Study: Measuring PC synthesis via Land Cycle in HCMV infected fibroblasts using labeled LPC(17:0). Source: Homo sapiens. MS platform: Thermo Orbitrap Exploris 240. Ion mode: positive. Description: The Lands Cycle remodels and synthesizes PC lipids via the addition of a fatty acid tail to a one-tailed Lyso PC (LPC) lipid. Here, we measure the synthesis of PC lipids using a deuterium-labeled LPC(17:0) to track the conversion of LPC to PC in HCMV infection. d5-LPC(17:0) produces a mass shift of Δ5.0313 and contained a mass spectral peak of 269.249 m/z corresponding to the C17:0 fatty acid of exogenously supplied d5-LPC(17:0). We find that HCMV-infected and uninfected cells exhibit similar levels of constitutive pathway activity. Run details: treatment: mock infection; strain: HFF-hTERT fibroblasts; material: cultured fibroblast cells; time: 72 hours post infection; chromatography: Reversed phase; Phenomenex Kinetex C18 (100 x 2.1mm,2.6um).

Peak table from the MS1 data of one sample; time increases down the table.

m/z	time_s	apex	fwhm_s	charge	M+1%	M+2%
930.5061	271	6.4e4	7	-	-	-
454.2928	271	3.1e5	13	-	-	-
419.2418	271	7.1e4	18	-	-	-
652.3384	272	6.2e5	13	-	-	-
346.3316	272	3.4e5	17	-	-	-
424.3632	272	1.1e5	11	-	-	-
643.3318	272	1.0e5	6	-	-	-
660.4892	272	6.9e4	25	-	-	-
467.2619	272	6.2e4	33	-	-	-
696.4446	273	4.7e5	13	1	35	8
660.3591	273	4.4e5	9	-	-	-
498.3459	273	3.3e5	13	1	14	-
611.3426	273	3.1e5	27	1	37	-
716.4583	273	2.5e5	11	-	-	-
580.3610	273	1.9e5	14	1	34	-
744.4531	273	1.8e5	9	1	46	-
476.2749	273	1.8e5	11	-	-	-
665.3140	273	1.5e5	11	1	43	38
598.3504	273	1.3e5	11	-	-	-
702.4402	273	7.7e4	6	-	-	-
274.2741	273	7.4e4	23	-	-	-
295.0085	273	6.7e4	8	-	-	-
896.4638	273	6.4e4	6	-	-	-
478.3294	273	6.1e4	13	-	-	-
325.2349	274	1.9e5	13	-	-	-
608.3923	274	8.4e5	13	1	32	7
504.3086	274	6.3e5	13	1	29	-
213.0757	274	5.8e5	11	1	17	-
524.3347	274	5.1e5	13	1	37	-
430.3164	274	4.5e5	9	-	-	-
546.3554	274	4.4e5	12	1	33	-
402.2852	274	2.9e5	9	-	-	-
594.3767	274	2.5e5	13	1	36	-
336.3261	274	1.8e5	11	1	34	-
285.2424	274	1.7e5	13	-	-	-
661.3622	274	1.4e5	11	1	37	-
468.3893	274	1.3e5	11	-	-	-
656.4135	274	1.0e5	5	1	35	-
482.3138	274	8.4e4	13	-	-	-
442.3165	274	8.4e4	3	-	-	-
380.3372	274	7.9e4	11	-	-	-
347.3350	274	7.3e4	19	-	-	-
426.3578	274	7.1e4	14	-	-	-
415.2843	274	6.3e4	11	-	-	-
599.3539	274	6.0e4	11	-	-	-
556.3033	275	2.5e5	12	-	-	-
442.2281	275	8.7e4	9	-	-	-
363.3107	275	6.0e4	9	-	-	-
578.2851	276	9.2e4	12	-	-	-
578.4369	276	6.3e4	6	-	-	-
469.2197	276	5.9e4	9	-	-	-
364.2926	276	6.9e4	13	-	-	-
497.3111	276	6.3e4	8	-	-	-
518.3216	277	3.3e5	15	-	-	-
403.2884	277	6.3e4	9	-	-	-
572.4365	278	8.1e4	19	-	-	-
491.3606	278	7.6e4	13	-	-	-
339.2894	278	5.5e5	14	1	26	-
707.3979	278	1.4e5	8	-	-	-
528.4103	278	8.0e4	14	-	-	-
455.2963	278	7.6e4	14	-	-	-
402.3944	278	7.3e4	11	-	-	-
688.1993	278	6.6e4	5	-	-	-
519.3251	279	1.1e5	13	-	-	-
371.1013	279	8.9e4	35	-	-	-
583.3242	280	4.0e5	11	-	-	-
241.0682	280	3.3e5	12	-	-	-
270.1417	280	2.7e5	11	-	-	-
623.3168	280	2.5e5	11	-	-	-
702.5362	280	1.3e5	7	1	51	-
746.5628	280	9.5e4	17	-	-	-
575.3538	280	6.6e4	14	-	-	-
502.2906	280	7.3e5	15	-	-	-
524.2725	280	3.6e5	15	1	30	-
544.3375	280	3.0e5	20	1	42	-
363.2895	280	2.0e5	13	-	-	-
381.1674	280	1.7e5	13	-	-	-
645.2988	280	1.1e5	11	-	-	-
416.3009	280	8.6e4	9	-	-	-
586.2428	280	7.7e4	13	-	-	-
253.2139	280	7.1e4	12	-	-	-
620.3922	281	2.7e5	14	1	46	-
319.2842	281	1.3e5	11	-	-	-
483.2716	281	1.3e5	37	-	-	-
213.0369	281	1.0e5	11	-	-	-
652.4180	281	9.2e4	19	-	-	-
518.2555	281	7.6e4	5	-	-	-
735.3560	281	6.8e4	8	-	-	-
385.2584	281	6.1e4	9	-	-	-
601.3347	281	1.9e5	11	-	-	-
341.3050	281	1.6e5	13	1	23	-
275.2580	282	4.8e5	11	1	27	-
584.3276	282	1.2e5	11	-	-	-
634.4078	283	4.7e5	16	-	-	-
658.5102	283	1.5e5	10	1	42	-
352.3210	283	1.3e5	9	-	-	-
675.4428	283	1.2e5	14	-	-	-
624.3202	283	1.0e5	9	-	-	-
684.4447	283	8.6e4	13	-	-	-
722.4607	283	7.6e4	6	-	-	-
